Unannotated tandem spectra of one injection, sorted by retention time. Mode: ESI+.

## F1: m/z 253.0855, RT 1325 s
mz <- c(235.927, 235.139, 217.150, 211.068, 207.203, 197.095, 194.981, 192.967, 179.153, 177.086, 175.026, 155.062, 151.178, 123.052, 59.081)
intensity <- c(5, 100, 16, 62, 9, 5, 81, 40, 8, 7, 6, 4, 6, 5, 24)

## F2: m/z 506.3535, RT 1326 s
mz <- c(506.353, 447.268, 240.096, 184.071, 181.023, 124.998, 104.106)
intensity <- c(100, 2, 12, 11, 8, 3, 31)

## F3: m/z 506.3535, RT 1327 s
mz <- c(497.748, 491.310, 489.321, 488.318, 447.272, 446.326, 365.260, 240.092, 199.071, 183.996, 181.011, 124.980, 104.126)
intensity <- c(6, 6, 25, 51, 33, 8, 100, 71, 7, 18, 32, 7, 15)

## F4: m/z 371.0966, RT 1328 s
mz <- c(355.065, 353.039, 329.003, 310.992, 285.006, 268.946, 266.995, 195.033, 116.966)
intensity <- c(42, 4, 11, 10, 33, 7, 5, 100, 14)

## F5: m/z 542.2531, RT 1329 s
mz <- c(482.250, 283.259, 215.125, 209.223, 185.114, 177.006, 139.146, 125.131, 111.115, 97.100, 95.084, 95.048)
intensity <- c(4, 100, 12, 11, 72, 4, 6, 22, 49, 56, 4, 8)

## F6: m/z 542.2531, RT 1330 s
mz <- c(525.859, 525.241, 524.388, 482.257, 367.152, 311.111, 297.089, 283.156, 209.143, 185.098)
intensity <- c(5, 58, 12, 5, 100, 7, 6, 27, 47, 5)

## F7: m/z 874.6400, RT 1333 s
mz <- c(866.271, 857.579, 856.664, 816.480, 789.343, 787.610, 689.724, 689.065, 590.261, 492.083, 491.114)
intensity <- c(5, 5, 18, 7, 5, 25, 100, 10, 7, 7, 12)

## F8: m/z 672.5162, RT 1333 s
mz <- c(177.110, 133.084, 131.069, 117.089, 111.115, 97.100)
intensity <- c(28, 100, 4, 13, 4, 4)

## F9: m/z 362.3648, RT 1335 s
mz <- c(362.364, 243.284, 242.272, 241.269, 240.265, 121.091, 120.087, 119.084)
intensity <- c(100, 1, 4, 6, 1, 4, 21, 20)

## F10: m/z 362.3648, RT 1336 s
mz <- c(345.295, 344.211, 326.353, 244.298, 243.204, 242.227, 241.241, 240.205, 121.134, 120.064, 119.076)
intensity <- c(5, 12, 6, 16, 28, 99, 100, 27, 26, 57, 61)

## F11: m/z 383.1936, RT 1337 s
mz <- c(366.288, 365.304, 355.293, 353.162, 327.111, 323.200, 297.255, 283.138, 247.241, 227.049, 223.064, 215.089, 211.017, 195.154, 177.048, 163.058, 159.000, 147.033)
intensity <- c(7, 35, 4, 9, 100, 23, 7, 11, 6, 6, 5, 20, 4, 5, 8, 6, 11, 5)

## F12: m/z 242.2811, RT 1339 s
mz <- c(225.146, 224.197, 206.192, 199.980, 197.033, 191.060, 186.177, 182.967, 182.126, 164.138, 150.173, 146.986, 137.119, 117.048)
intensity <- c(33, 100, 29, 21, 8, 13, 11, 19, 13, 4, 9, 9, 8, 6)

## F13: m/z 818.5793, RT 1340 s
mz <- c(801.486, 800.623, 791.468, 783.344, 759.728, 733.280, 731.552, 715.397, 639.431, 634.875, 633.562, 613.367, 604.656, 531.065, 421.294, 369.124, 287.101, 183.890)
intensity <- c(16, 21, 6, 7, 17, 21, 35, 8, 8, 7, 100, 8, 6, 6, 11, 6, 8, 8)

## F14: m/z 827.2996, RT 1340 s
mz <- c(827.300, 463.124, 447.093, 445.113, 429.082, 389.052)
intensity <- c(100, 71, 4, 9, 33, 3)

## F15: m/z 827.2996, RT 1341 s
mz <- c(768.722, 742.373, 463.261, 446.309, 445.118, 429.163, 389.344)
intensity <- c(5, 4, 6, 6, 100, 64, 6)

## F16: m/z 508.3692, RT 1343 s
mz <- c(491.384, 490.427, 449.332, 448.289, 431.450, 421.268, 367.225, 184.048, 104.073)
intensity <- c(5, 21, 13, 9, 4, 19, 6, 8, 100)

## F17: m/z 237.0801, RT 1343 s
mz <- c(237.079, 195.033, 134.977, 116.967)
intensity <- c(9, 100, 11, 82)

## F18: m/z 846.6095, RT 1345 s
mz <- c(829.682, 828.545, 812.601, 787.551, 759.329, 684.440, 661.723, 564.217, 562.115, 506.340)
intensity <- c(7, 9, 5, 6, 8, 9, 100, 5, 5, 5)

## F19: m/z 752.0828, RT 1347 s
mz <- c(663.385, 653.481, 647.050, 184.070, 171.063, 143.068, 125.058, 115.074, 104.105)
intensity <- c(7, 6, 5, 10, 16, 100, 5, 45, 5)

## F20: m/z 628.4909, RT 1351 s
mz <- c(177.110, 133.084, 117.089, 111.115, 97.100)
intensity <- c(30, 100, 11, 4, 5)

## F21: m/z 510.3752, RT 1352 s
mz <- c(510.375, 338.301, 185.074, 184.071, 106.109, 105.109, 104.106)
intensity <- c(89, 8, 5, 18, 4, 34, 100)

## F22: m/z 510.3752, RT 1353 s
mz <- c(504.590, 502.433, 501.576, 498.735, 493.436, 492.298, 478.543, 465.233, 461.206, 454.431, 452.309, 450.332, 425.273, 423.367, 356.409, 338.232, 183.988, 104.083)
intensity <- c(11, 7, 9, 8, 56, 80, 8, 15, 12, 14, 9, 16, 9, 14, 14, 100, 9, 12)

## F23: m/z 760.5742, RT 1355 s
mz <- c(743.623, 742.546, 619.519, 606.656, 575.574, 547.426, 505.165, 504.244, 503.085, 184.066)
intensity <- c(27, 12, 5, 8, 21, 11, 8, 6, 5, 100)

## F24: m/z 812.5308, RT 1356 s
mz <- c(795.398, 794.667, 768.277, 754.619, 753.491, 752.628, 725.591, 714.588, 645.650, 627.557, 605.652, 454.400, 207.958)
intensity <- c(6, 5, 4, 9, 5, 4, 100, 43, 8, 51, 100, 5, 89)

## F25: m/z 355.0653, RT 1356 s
mz <- c(355.065, 285.006, 268.973, 266.996, 104.077, 103.074)
intensity <- c(95, 100, 5, 13, 5, 18)

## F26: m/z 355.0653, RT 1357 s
mz <- c(338.273, 337.237, 313.282, 311.060, 309.168, 296.140, 295.187, 281.213, 267.052, 265.297, 263.176, 255.141, 245.166, 176.079, 175.183, 151.048, 104.127, 103.110)
intensity <- c(16, 100, 7, 10, 15, 5, 14, 25, 60, 8, 63, 24, 30, 6, 22, 7, 5, 27)

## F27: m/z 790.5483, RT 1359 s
mz <- c(790.537, 773.577, 772.787, 771.950, 732.479, 731.650, 703.095, 605.556, 591.435)
intensity <- c(19, 8, 9, 4, 11, 4, 5, 100, 10)

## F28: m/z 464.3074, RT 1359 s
mz <- c(464.306, 446.297, 390.272, 310.306, 292.296, 155.008)
intensity <- c(15, 16, 13, 45, 100, 4)

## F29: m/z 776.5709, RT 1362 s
mz <- c(758.909, 758.210, 741.538, 738.617, 733.454, 717.350, 716.204, 700.033, 689.474, 661.300, 609.372, 591.599, 584.578, 558.143, 534.525, 490.324, 371.083, 184.004)
intensity <- c(10, 62, 9, 12, 6, 6, 11, 7, 11, 8, 10, 100, 9, 10, 7, 8, 14, 53)

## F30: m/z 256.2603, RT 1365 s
mz <- c(239.136, 238.178, 220.182, 209.997, 200.092, 196.061, 183.228, 172.161, 167.219, 156.160, 115.119)
intensity <- c(42, 100, 27, 4, 9, 16, 9, 4, 5, 5, 4)

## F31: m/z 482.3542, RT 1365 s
mz <- c(482.353, 184.071, 104.106)
intensity <- c(41, 17, 100)

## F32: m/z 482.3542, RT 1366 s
mz <- c(465.411, 464.355, 439.389, 421.296, 184.015, 104.053)
intensity <- c(45, 15, 6, 17, 4, 100)

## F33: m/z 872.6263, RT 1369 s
mz <- c(855.582, 854.673, 811.222, 785.633, 687.700, 588.324)
intensity <- c(7, 7, 5, 14, 100, 6)

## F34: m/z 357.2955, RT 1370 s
mz <- c(326.850, 316.854, 296.291, 287.003, 286.808, 286.007, 285.006, 282.275, 276.811, 268.992, 267.964, 265.938, 245.074, 237.917, 227.922, 117.068, 115.038, 95.084)
intensity <- c(17, 100, 80, 41, 6, 5, 9, 10, 8, 7, 22, 6, 5, 14, 56, 7, 63, 7)

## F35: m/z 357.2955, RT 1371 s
mz <- c(340.203, 339.289, 301.198, 297.163, 296.236, 283.190, 269.157, 245.161, 237.111, 233.085, 227.186, 133.005, 115.031, 113.069)
intensity <- c(7, 29, 5, 6, 28, 11, 6, 100, 7, 4, 23, 9, 28, 9)

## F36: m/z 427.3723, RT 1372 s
mz <- c(410.358, 367.365, 324.321, 269.206, 161.126, 147.063, 144.100, 129.053, 111.043, 101.058)
intensity <- c(13, 5, 51, 6, 6, 8, 5, 62, 100, 50)

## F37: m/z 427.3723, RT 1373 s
mz <- c(410.374, 409.260, 324.295, 309.198, 287.138, 269.115, 128.938)
intensity <- c(5, 9, 13, 7, 26, 100, 14)

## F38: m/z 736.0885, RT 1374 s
mz <- c(673.055, 617.032, 185.075, 184.071, 173.078, 155.068, 127.074, 109.063, 99.079, 99.043)
intensity <- c(100, 11, 9, 64, 7, 15, 97, 31, 12, 16)

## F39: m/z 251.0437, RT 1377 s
mz <- c(233.183, 223.141, 215.189, 209.063, 207.245, 205.220, 193.081, 191.164, 175.086, 163.196, 149.080, 135.114, 123.114, 121.103, 117.061)
intensity <- c(100, 8, 9, 9, 4, 4, 10, 12, 45, 6, 9, 11, 15, 5, 20)

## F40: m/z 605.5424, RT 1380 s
mz <- c(605.541, 267.265, 265.249, 247.239, 165.162, 163.146, 151.146, 149.130, 137.130, 135.115, 123.115, 121.099, 111.115, 109.100, 107.084, 97.100, 95.084, 93.069)
intensity <- c(100, 7, 20, 8, 4, 4, 5, 9, 8, 19, 17, 19, 11, 33, 4, 26, 38, 5)

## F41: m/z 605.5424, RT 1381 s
mz <- c(597.014, 588.365, 587.311, 573.265, 570.349, 569.471, 561.117, 547.474, 545.376, 542.286, 531.618, 529.331, 519.865, 485.251, 457.269, 267.142, 265.189, 247.068)
intensity <- c(13, 36, 100, 14, 12, 23, 15, 25, 22, 17, 19, 11, 12, 27, 12, 33, 45, 14)

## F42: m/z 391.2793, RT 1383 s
mz <- c(373.234, 279.123, 260.954, 250.999, 166.998, 148.996, 113.108)
intensity <- c(13, 100, 31, 49, 20, 87, 26)

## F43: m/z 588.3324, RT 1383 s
mz <- c(588.332, 370.169, 241.153, 219.171, 152.005)
intensity <- c(100, 55, 9, 25, 31)

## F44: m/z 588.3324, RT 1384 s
mz <- c(570.531, 425.412, 371.157, 370.181, 241.117, 151.949)
intensity <- c(4, 4, 12, 100, 7, 8)

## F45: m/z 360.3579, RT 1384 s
mz <- c(360.358, 242.281, 240.265, 119.084)
intensity <- c(100, 3, 21, 77)

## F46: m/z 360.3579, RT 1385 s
mz <- c(343.199, 342.279, 268.269, 240.236, 119.045)
intensity <- c(10, 11, 4, 100, 58)

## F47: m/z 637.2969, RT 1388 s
mz <- c(637.297, 581.235, 525.173, 469.112, 393.082, 337.019)
intensity <- c(12, 100, 42, 5, 17, 7)

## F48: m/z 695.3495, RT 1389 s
mz <- c(678.632, 677.570, 610.393)
intensity <- c(9, 19, 100)

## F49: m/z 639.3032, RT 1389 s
mz <- c(639.304, 583.241, 582.238, 527.179, 526.176, 395.086, 394.085, 393.082)
intensity <- c(15, 100, 21, 31, 13, 7, 7, 4)

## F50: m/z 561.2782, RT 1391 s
mz <- c(555.312, 550.319, 545.367, 544.511, 543.391, 538.426, 533.585, 519.207, 505.192, 502.256, 500.754, 498.027, 472.384, 445.398, 403.302, 311.348, 299.266, 283.246)
intensity <- c(24, 37, 30, 53, 100, 19, 28, 28, 27, 16, 26, 25, 20, 24, 30, 32, 28, 56)

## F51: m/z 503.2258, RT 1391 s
mz <- c(503.225, 447.165, 433.149, 382.272, 377.087, 321.024, 147.019, 122.070, 117.008)
intensity <- c(81, 16, 18, 5, 100, 39, 8, 22, 5)

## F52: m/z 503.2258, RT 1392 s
mz <- c(493.109, 487.860, 485.267, 447.068, 433.245, 353.211, 335.197, 313.959, 254.132, 223.144, 191.116)
intensity <- c(19, 21, 63, 45, 89, 73, 47, 100, 12, 9, 10)

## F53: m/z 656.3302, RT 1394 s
mz <- c(639.435, 638.368, 611.610, 599.206, 534.307, 523.613, 489.706, 463.221, 435.384)
intensity <- c(100, 17, 4, 5, 8, 7, 6, 4, 4)

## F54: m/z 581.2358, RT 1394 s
mz <- c(581.237, 526.178, 525.174, 469.113, 394.086, 393.083, 337.020, 239.044)
intensity <- c(100, 16, 63, 10, 3, 23, 11, 3)

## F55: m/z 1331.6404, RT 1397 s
mz <- c(1314.510, 1300.030, 1296.716, 1258.797, 1236.574, 1181.301, 1167.873, 1155.685, 1079.262, 880.125, 634.980, 574.266, 544.316, 523.009, 504.537, 426.027, 410.676, 302.842)
intensity <- c(100, 16, 20, 11, 45, 21, 9, 12, 7, 20, 12, 10, 15, 8, 23, 11, 8, 10)

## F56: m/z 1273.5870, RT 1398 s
mz <- c(637.270, 581.229, 525.209)
intensity <- c(100, 39, 19)

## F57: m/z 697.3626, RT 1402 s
mz <- c(659.273, 637.295, 581.234, 525.171, 393.083)
intensity <- c(4, 18, 100, 25, 9)

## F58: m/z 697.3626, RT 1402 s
mz <- c(680.691, 679.031, 677.299, 660.133, 659.096, 637.473, 599.663, 512.591, 484.805, 468.309, 466.489, 443.411, 363.812)
intensity <- c(28, 86, 80, 93, 41, 100, 21, 52, 42, 61, 19, 24, 19)

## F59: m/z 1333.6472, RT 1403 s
mz <- c(1311.870, 1299.146, 1277.644, 1275.663, 1271.542, 1266.115, 1199.808, 1082.109, 1015.520, 940.806, 880.678, 876.095, 867.876, 851.584, 703.568, 697.154, 666.504, 328.785)
intensity <- c(27, 32, 72, 26, 59, 18, 72, 100, 69, 32, 40, 26, 46, 48, 30, 67, 50, 23)

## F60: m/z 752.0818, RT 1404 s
mz <- c(647.041, 304.260, 171.063, 143.068, 115.074, 114.090)
intensity <- c(7, 7, 20, 100, 44, 4)

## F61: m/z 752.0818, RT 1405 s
mz <- c(735.029, 734.021, 304.269, 171.044)
intensity <- c(100, 8, 6, 10)

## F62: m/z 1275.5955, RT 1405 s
mz <- c(1257.083, 1135.367, 639.338, 638.284, 637.373, 583.303, 582.206, 581.173, 571.282, 527.214, 526.226, 525.214)
intensity <- c(6, 6, 49, 100, 74, 18, 30, 32, 5, 12, 11, 12)

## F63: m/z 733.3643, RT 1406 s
mz <- c(716.340, 715.277, 705.010, 660.939, 643.096, 635.995, 587.594, 586.709, 544.187, 505.096, 503.829, 502.139, 494.412, 486.249, 479.028, 392.970, 215.265, 187.036)
intensity <- c(34, 100, 16, 39, 32, 17, 43, 22, 22, 64, 17, 18, 68, 27, 45, 16, 19, 20)

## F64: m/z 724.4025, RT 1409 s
mz <- c(707.750, 706.544, 705.623, 688.427, 683.537, 669.041, 646.702, 626.620, 600.539, 577.087, 561.474, 545.150, 512.275, 489.524, 404.362, 385.471, 364.276, 179.926)
intensity <- c(43, 100, 41, 38, 31, 39, 24, 71, 67, 28, 33, 29, 31, 29, 20, 27, 32, 21)

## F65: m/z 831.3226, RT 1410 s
mz <- c(813.838, 808.313, 803.430, 785.956, 782.627, 775.565, 756.940, 707.482, 650.103, 615.052, 569.016, 554.630, 537.591, 375.802, 276.832, 228.789, 184.134, 170.934)
intensity <- c(50, 49, 56, 42, 66, 71, 100, 40, 72, 46, 38, 61, 71, 41, 40, 51, 38, 56)

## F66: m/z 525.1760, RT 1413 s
mz <- c(525.174, 470.116, 469.113, 413.051, 393.083, 337.021, 239.044)
intensity <- c(100, 11, 49, 4, 2, 7, 14)

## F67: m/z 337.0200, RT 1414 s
mz <- c(337.020, 307.010, 257.054, 254.979, 239.044, 236.968, 227.044, 221.033, 187.013, 181.024, 175.013, 169.074, 163.014, 159.079, 151.014, 141.068, 129.068, 98.983)
intensity <- c(100, 2, 3, 4, 4, 2, 18, 2, 5, 5, 20, 4, 27, 9, 22, 13, 3, 6)

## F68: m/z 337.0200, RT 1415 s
mz <- c(319.065, 307.029, 257.092, 254.938, 242.964, 239.008, 226.984, 221.064, 211.023, 185.022, 180.979, 175.025, 162.964, 159.021, 145.011, 141.043, 127.961, 83.053)
intensity <- c(11, 23, 10, 16, 6, 41, 25, 8, 5, 8, 9, 31, 100, 29, 6, 63, 5, 24)

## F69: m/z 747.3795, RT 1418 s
mz <- c(730.435, 702.313, 695.533, 663.614, 662.634, 659.462, 613.528, 550.466, 547.538, 500.386, 481.033, 465.182, 464.151, 463.267, 451.303, 339.914, 185.118, 184.070)
intensity <- c(31, 21, 6, 8, 7, 47, 8, 13, 8, 7, 16, 12, 13, 8, 6, 12, 18, 100)

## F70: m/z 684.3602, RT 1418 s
mz <- c(639.302, 638.298, 583.240, 582.238, 581.233, 569.395, 527.178, 526.176, 429.082, 359.023, 355.065, 341.014, 285.007, 225.040, 221.081, 149.043)
intensity <- c(39, 5, 100, 33, 4, 9, 18, 11, 4, 21, 9, 14, 6, 8, 10, 9)

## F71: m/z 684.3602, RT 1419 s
mz <- c(667.550, 666.555, 656.773, 641.837, 639.439, 638.432, 637.496, 595.944, 582.444, 499.446, 430.109, 429.092, 340.971)
intensity <- c(4, 10, 4, 5, 100, 12, 7, 6, 4, 4, 9, 21, 8)

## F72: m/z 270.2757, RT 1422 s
mz <- c(270.276, 229.920, 158.152)
intensity <- c(100, 2, 34)

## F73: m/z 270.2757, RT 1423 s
mz <- c(253.054, 240.139, 239.020, 238.272, 229.145, 224.230, 211.183, 197.173, 185.103, 158.129, 111.010)
intensity <- c(11, 4, 6, 6, 5, 4, 4, 5, 5, 100, 5)

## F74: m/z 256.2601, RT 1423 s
mz <- c(239.213, 238.055, 200.154, 198.111, 196.209, 194.203, 187.133, 184.131, 171.133, 157.073, 141.911, 128.111, 123.098, 116.051, 102.120, 75.086, 74.083, 60.020)
intensity <- c(90, 100, 9, 45, 13, 10, 14, 9, 10, 5, 7, 10, 7, 48, 16, 16, 13, 15)

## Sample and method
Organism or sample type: Homo sapiens
Acquired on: LTQ Orbitrap Velos
Strain: Calu-3
Extract: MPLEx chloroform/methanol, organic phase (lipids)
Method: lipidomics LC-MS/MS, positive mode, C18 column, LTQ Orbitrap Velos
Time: 24 h
Material: cultured lung cells, lipid extract
Treatment: mock infection
Data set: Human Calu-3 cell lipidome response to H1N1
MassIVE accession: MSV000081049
